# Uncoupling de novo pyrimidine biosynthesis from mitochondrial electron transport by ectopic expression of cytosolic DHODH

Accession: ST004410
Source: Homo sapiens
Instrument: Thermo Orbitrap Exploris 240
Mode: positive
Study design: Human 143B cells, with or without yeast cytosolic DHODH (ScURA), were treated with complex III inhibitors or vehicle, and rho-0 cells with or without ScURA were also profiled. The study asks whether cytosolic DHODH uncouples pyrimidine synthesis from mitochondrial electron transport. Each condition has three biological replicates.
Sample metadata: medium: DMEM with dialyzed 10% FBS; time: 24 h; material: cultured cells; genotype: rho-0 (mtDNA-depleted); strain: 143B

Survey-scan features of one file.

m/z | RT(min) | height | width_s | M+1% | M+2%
91.055 | 2.53 | 8.1e4 | 28 | - | -
164.092 | 2.53 | 7.9e4 | 5 | - | -
169.086 | 2.53 | 7.8e4 | 3 | - | -
102.055 | 2.53 | 6.9e4 | 7 | - | -
83.083 | 2.53 | 6.4e4 | 7 | - | -
197.128 | 2.53 | 5.5e4 | 17 | - | -
190.107 | 2.55 | 8.9e5 | 9 | - | -
146.027 | 2.55 | 7.6e5 | 4 | - | -
150.055 | 2.55 | 3.2e5 | 4 | - | -
294.145 | 2.55 | 3.1e5 | 4 | - | -
269.161 | 2.55 | 2.6e5 | 4 | - | -
880.084 | 2.55 | 2.3e5 | 4 | - | -
879.884 | 2.55 | 2.2e5 | 4 | - | -
733.237 | 2.55 | 2.0e5 | 4 | - | -
733.404 | 2.55 | 2.0e5 | 3 | - | -
879.683 | 2.55 | 1.6e5 | 6 | - | -
509.185 | 2.55 | 1.5e5 | 4 | - | -
217.118 | 2.55 | 1.5e5 | 5 | - | -
116.071 | 2.55 | 1.1e5 | 13 | - | -
315.301 | 2.55 | 1.1e5 | 15 | - | -
200.092 | 2.55 | 1.1e5 | 6 | - | -
117.102 | 2.55 | 5.5e4 | 9 | - | -
194.085 | 2.56 | 9.9e5 | 9 | - | -
114.055 | 2.56 | 7.1e4 | 7 | - | -
156.102 | 2.58 | 3.8e5 | 7 | - | -
174.112 | 2.58 | 3.4e5 | 7 | 13 | -
203.103 | 2.58 | 1.7e5 | 7 | - | -
225.085 | 2.58 | 6.2e4 | 6 | - | -
142.086 | 2.59 | 1.9e5 | 11 | - | -
141.066 | 2.59 | 5.4e4 | 17 | - | -
160.097 | 2.61 | 1.8e5 | 17 | - | -
212.090 | 2.63 | 5.9e4 | 8 | - | -
213.094 | 2.63 | 5.8e4 | 8 | - | -
304.290 | 2.64 | 1.4e5 | 6 | - | -
332.344 | 2.64 | 6.1e4 | 8 | - | -
212.102 | 2.64 | 5.3e4 | 17 | - | -
156.981 | 2.66 | 1.7e5 | 63 | - | -
304.311 | 2.66 | 1.5e5 | 27 | 25 | -
305.298 | 2.66 | 1.2e5 | 17 | - | -
304.309 | 2.67 | 1.3e5 | 36 | 30 | -
194.085 | 2.69 | 8.4e5 | 5 | - | -
202.107 | 2.69 | 6.3e5 | 6 | - | -
436.342 | 2.70 | 9.2e4 | 42 | 34 | -
306.307 | 2.72 | 5.1e5 | 36 | - | -
220.110 | 2.73 | 4.0e5 | 13 | - | -
89.107 | 2.73 | 8.5e4 | 42 | - | -
254.102 | 2.73 | 5.4e4 | 10 | - | -
220.108 | 2.75 | 1.8e5 | 12 | - | -
304.288 | 2.75 | 1.5e5 | 25 | 25 | -
318.279 | 2.75 | 1.0e5 | 33 | - | -
76.075 | 2.75 | 7.5e4 | 17 | - | -
175.108 | 2.75 | 7.2e4 | 12 | - | -
259.077 | 2.75 | 6.0e4 | 13 | - | -
151.096 | 2.77 | 3.7e5 | 104 | 8 | -
270.315 | 2.77 | 5.4e4 | 46 | - | -
304.074 | 2.78 | 9.9e4 | 16 | - | -
220.136 | 2.78 | 7.0e4 | 11 | - | -
213.094 | 2.78 | 5.9e4 | 4 | - | -
475.170 | 2.80 | 1.8e5 | 15 | - | -
505.175 | 2.80 | 1.4e5 | 10 | - | -
377.145 | 2.80 | 7.2e4 | 11 | - | -
323.181 | 2.80 | 7.1e4 | 9 | - | -
226.927 | 2.80 | 6.6e4 | 8 | - | -
184.097 | 2.81 | 6.9e5 | 11 | 9 | -
453.188 | 2.81 | 5.3e5 | 14 | 17 | -
264.082 | 2.81 | 4.1e5 | 16 | 18 | -
221.115 | 2.81 | 3.0e5 | 12 | 11 | -
483.193 | 2.81 | 2.9e5 | 10 | - | -
98.024 | 2.81 | 9.4e4 | 10 | - | -
258.074 | 2.83 | 4.3e5 | 13 | - | -
150.112 | 2.83 | 2.1e5 | 20 | - | -
90.055 | 2.83 | 1.6e5 | 14 | - | -
280.056 | 2.83 | 6.6e4 | 16 | - | -
220.111 | 2.84 | 5.7e5 | 12 | - | -
480.232 | 2.84 | 7.5e4 | 9 | - | -
73.028 | 2.84 | 6.0e4 | 28 | - | -
327.008 | 2.86 | 2.0e5 | 235 | - | -
307.131 | 2.86 | 6.6e4 | 16 | - | -
435.177 | 2.87 | 7.0e4 | 16 | - | -
182.165 | 2.91 | 6.7e4 | 67 | - | -
184.181 | 2.91 | 6.3e4 | 25 | - | -
180.102 | 2.92 | 1.4e5 | 13 | - | -
176.038 | 2.92 | 7.6e4 | 18 | - | -
327.106 | 2.92 | 5.2e4 | 14 | - | -
306.122 | 2.94 | 1.1e5 | 14 | - | -
348.326 | 2.94 | 6.6e4 | 28 | - | -
213.095 | 2.94 | 6.3e4 | 9 | - | -
132.066 | 2.94 | 5.7e4 | 20 | - | -
242.284 | 2.95 | 1.4e5 | 30 | 21 | -
182.056 | 2.95 | 6.9e4 | 12 | - | -
162.076 | 2.95 | 6.3e4 | 20 | - | -
212.089 | 2.95 | 5.8e4 | 6 | - | -
304.315 | 2.95 | 5.0e4 | 9 | - | -
205.118 | 3.01 | 9.2e4 | 20 | - | -
255.145 | 3.03 | 6.2e4 | 15 | - | -
268.104 | 3.04 | 3.9e5 | 13 | 13 | -
246.145 | 3.06 | 1.1e5 | 30 | - | -
236.051 | 3.08 | 6.8e4 | 12 | - | -
353.117 | 3.09 | 7.2e5 | 17 | 17 | 5
290.135 | 3.09 | 5.9e4 | 16 | - | -
